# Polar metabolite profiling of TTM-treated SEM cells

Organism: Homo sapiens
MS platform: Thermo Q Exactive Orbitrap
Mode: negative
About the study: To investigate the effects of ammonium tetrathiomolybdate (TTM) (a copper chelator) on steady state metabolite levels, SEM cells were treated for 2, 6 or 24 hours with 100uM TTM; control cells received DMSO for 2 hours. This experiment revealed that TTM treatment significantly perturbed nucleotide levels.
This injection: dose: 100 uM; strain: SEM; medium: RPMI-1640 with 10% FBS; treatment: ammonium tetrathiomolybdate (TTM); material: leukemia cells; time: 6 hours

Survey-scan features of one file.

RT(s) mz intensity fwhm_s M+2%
817 287.004 8.6e5 18 -
817 210.992 7.1e5 12 -
817 199.024 5.6e5 96 -
817 110.024 4.9e5 25 -
817 385.041 4.6e5 71 -
817 328.031 3.0e5 89 -
817 502.012 2.8e5 14 -
817 364.026 2.5e5 18 -
817 211.007 2.3e5 14 -
818 216.051 4.6e5 13 -
818 159.527 3.9e5 12 -
818 365.036 3.3e5 58 -
818 364.051 2.9e5 31 -
819 209.009 5.4e5 19 -
819 487.072 2.4e5 43 -
821 419.046 9.6e5 39 -
821 282.025 6.5e5 17 -
821 323.025 5.9e5 32 -
821 355.051 5.3e5 15 -
821 302.015 3.0e5 15 -
821 324.036 2.5e5 142 -
821 427.051 2.4e5 64 -
821 274.028 2.3e5 47 -
824 154.998 6.3e5 15 -
824 194.993 5.4e5 41 -
824 284.004 2.5e5 18 -
824 339.035 2.3e5 135 -
825 198.988 2.1e6 13 -
825 151.003 1.1e6 34 -
825 334.041 8.7e5 20 -
825 125.024 6.2e5 62 -
825 264.998 2.3e5 17 -
826 123.008 7.6e5 38 -
828 358.041 3.0e5 80 -
832 437.057 7.7e5 27 -
832 237.025 5.3e5 17 -
834 315.046 4.2e5 21 -
835 112.004 5.1e5 15 -
836 345.010 5.8e5 23 -
837 106.041 1.0e6 8 -
